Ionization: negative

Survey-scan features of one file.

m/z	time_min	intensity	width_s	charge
118.897	17.66	2.0e1	5	-
916.672	17.66	1.7e1	6	-
150.883	17.66	1.4e1	6	-
486.288	17.66	1.3e1	4	-
645.532	17.66	1.3e1	3	-
573.179	17.66	1.1e1	3	-
102.956	17.66	1.1e1	6	-
137.894	17.66	8.3e0	5	-
125.926	17.67	2.9e1	6	-
339.201	17.67	1.7e1	7	-
692.527	17.67	1.3e1	4	-
263.163	17.70	2.6e1	14	-
700.481	17.70	1.6e1	9	-
737.631	17.70	8.2e0	4	-
485.280	17.71	3.1e1	6	-
495.320	17.71	1.4e1	3	-
182.986	17.71	1.2e1	4	-
132.987	17.71	6.1e0	9	-
139.939	17.72	1.1e1	5	-
213.820	17.72	7.9e0	3	-
918.682	17.72	8.1e0	3	-
684.495	17.74	2.0e1	6	-
696.531	17.74	1.6e1	3	-
312.827	17.74	9.1e0	4	-
150.888	17.75	1.8e1	8	-
683.506	17.76	3.3e1	5	-
806.614	17.76	2.4e1	5	-
916.646	17.76	1.7e1	7	1
614.427	17.76	1.7e1	4	-
178.843	17.76	1.3e1	3	-
901.670	17.77	2.3e1	5	-
872.649	17.77	1.5e1	6	-
473.250	17.77	1.3e1	4	-
120.898	17.77	1.1e1	7	-
919.614	17.77	6.1e0	4	-
699.485	17.78	3.0e1	3	-
572.424	17.78	1.8e1	3	-
160.913	17.78	1.0e1	2	-
222.845	17.78	2.0e1	3	-
109.934	17.78	9.3e0	4	-
125.928	17.79	2.2e1	3	-
415.647	17.87	3.4e1	3	-
118.900	17.87	2.8e1	2	-
200.809	17.89	2.1e1	3	-
159.861	17.90	3.2e1	6	-
122.894	17.90	2.6e1	6	-
681.610	17.92	2.7e1	4	-
745.543	17.92	1.8e1	4	-
135.902	17.93	3.1e1	8	-
157.861	17.93	2.7e1	7	-
129.874	17.93	2.3e1	3	-
404.721	17.93	2.2e1	4	-
255.845	17.93	2.0e1	4	-
597.634	17.94	2.6e1	5	-
531.690	17.94	3.4e1	8	-
414.750	17.94	3.2e1	4	-
136.867	17.94	3.0e1	6	-
650.614	17.94	2.7e1	9	-
117.932	17.94	2.5e1	11	-
726.581	17.94	2.0e1	5	-
138.907	17.95	2.9e1	9	-
556.689	17.95	1.7e1	7	-
513.679	17.95	1.6e1	6	-
757.546	17.96	2.6e1	3	-
171.878	17.96	1.8e1	4	-
571.687	17.96	1.4e1	6	-
544.693	17.96	1.4e1	4	-
369.748	17.96	1.3e1	4	-
118.939	17.96	1.1e1	7	-
100.930	17.97	3.4e1	5	-
208.840	17.97	3.1e1	5	-
336.862	17.97	2.8e1	5	-
677.626	17.97	1.9e1	6	-
162.931	17.97	1.4e1	5	-
638.638	17.98	3.0e1	8	-
134.868	17.98	2.8e1	7	-
421.779	17.98	2.5e1	3	-
326.830	17.99	2.1e1	6	-
732.608	17.99	1.8e1	7	-
272.794	17.99	1.1e1	7	-
190.878	17.99	3.0e1	4	-
496.720	17.99	2.8e1	6	-
347.793	17.99	2.2e1	6	-
510.725	17.99	1.8e1	3	-
278.853	17.99	1.6e1	4	-
799.525	17.99	1.4e1	5	-
255.832	17.99	1.3e1	4	-
783.527	17.99	8.3e0	3	-
435.717	18.00	3.2e1	6	-
566.692	18.00	3.0e1	6	-
378.778	18.00	2.4e1	3	-
508.709	18.00	2.3e1	5	-
443.748	18.00	2.1e1	6	-
576.657	18.00	2.1e1	4	-
451.792	18.00	1.6e1	6	-
376.790	18.01	2.7e1	8	-
788.572	18.01	2.2e1	6	-
774.538	18.01	1.0e1	5	-
685.638	18.02	2.4e1	5	-
529.697	18.02	1.6e1	4	-
319.797	18.02	1.5e1	4	-
452.712	18.02	1.3e1	2	-
683.624	18.03	2.9e1	3	-
375.787	18.03	1.5e1	5	-
700.613	18.03	1.3e1	6	-
611.703	18.04	2.6e1	8	-
326.824	18.04	2.1e1	3	-
467.761	18.05	2.2e1	7	-
207.835	18.05	1.9e1	4	-
625.635	18.05	1.8e1	5	-
188.922	18.05	1.5e1	4	-
305.855	18.05	2.2e1	4	-
190.870	18.05	2.0e1	7	-
609.636	18.05	1.9e1	4	-
412.758	18.05	7.1e0	5	-
537.697	18.06	2.8e1	6	-
130.891	18.06	1.7e1	8	-
260.861	18.06	1.2e1	2	-
535.705	18.06	1.2e1	4	-
410.771	18.06	1.2e1	4	-
728.627	18.06	1.0e1	4	-
755.555	18.07	1.6e1	4	-
101.941	18.07	1.5e1	4	-
677.609	18.07	1.2e1	3	-
150.919	18.07	1.0e1	5	-
334.783	18.08	3.2e1	5	-
722.581	18.08	1.5e1	4	-
524.689	18.08	9.1e0	7	-
408.782	18.09	2.6e1	5	-
260.855	18.09	9.1e0	5	-
254.830	18.09	8.1e0	8	-
676.629	18.09	6.1e0	3	-
716.631	18.10	3.1e1	5	-
539.698	18.10	2.4e1	8	-
523.718	18.10	2.0e1	4	-
297.815	18.10	1.7e1	4	-
188.932	18.10	1.2e1	5	-
328.818	18.10	1.0e1	3	-
534.700	18.10	9.1e0	5	-
324.759	18.10	1.7e1	3	-
101.944	18.10	1.2e1	8	-
134.986	18.10	1.1e1	10	-
623.643	18.10	1.0e1	5	-
146.877	18.10	8.1e0	4	-
658.643	18.11	2.2e1	6	-
162.931	18.11	1.2e1	4	-
673.646	18.11	1.1e1	5	-
150.913	18.11	1.0e1	6	-
615.691	18.12	3.0e1	6	-
219.869	18.12	1.6e1	4	-
183.013	18.12	1.4e1	8	-
642.628	18.13	2.0e1	5	-
414.742	18.13	1.0e1	5	-
206.920	18.13	5.1e0	5	-
718.619	18.14	1.7e1	4	-
498.763	18.14	1.4e1	5	-
118.945	18.14	1.2e1	4	-
700.638	18.14	9.1e0	4	-
810.504	18.14	6.1e0	5	-
639.615	18.15	7.1e0	3	-
647.654	18.15	5.1e0	5	-
186.876	18.16	1.0e1	2	-
657.646	18.16	8.1e0	3	-
145.881	18.16	4.6e0	4	-
350.836	18.17	1.6e1	7	-
541.710	18.18	2.2e1	4	-
180.896	18.18	1.3e1	5	-
336.796	18.19	1.6e1	5	-
353.856	18.19	6.1e0	3	-
105.938	18.20	1.2e1	5	-
420.780	18.21	1.9e1	2	-
171.873	18.21	7.4e0	4	-
144.945	18.21	5.1e0	4	-
136.906	18.21	1.6e1	3	-
364.790	18.22	2.3e1	6	-
116.930	18.23	1.4e1	4	-
658.606	18.23	1.0e1	5	-
472.759	18.23	3.0e0	4	-
336.861	18.24	2.1e1	7	-
334.794	18.24	2.0e1	5	-
162.891	18.25	9.1e0	3	-
344.848	18.25	5.8e0	5	-
334.859	18.25	4.1e0	4	-
188.934	18.26	8.4e0	4	-
375.796	18.27	5.1e0	3	-
116.927	18.28	1.8e1	5	-
182.891	18.28	8.5e0	6	-
134.987	18.29	1.1e1	7	-
523.715	18.29	7.1e0	4	-
115.915	18.29	6.1e0	8	-
117.930	18.29	6.1e0	8	-
352.847	18.30	3.2e1	4	-
162.932	18.30	5.1e0	3	-
183.012	18.31	1.9e1	6	-
160.893	18.31	1.0e1	4	-
219.870	18.31	7.1e0	3	-
216.873	18.32	9.1e0	5	-
159.889	18.32	7.1e0	3	-
103.918	18.32	2.0e1	7	-
364.789	18.33	1.3e1	3	-
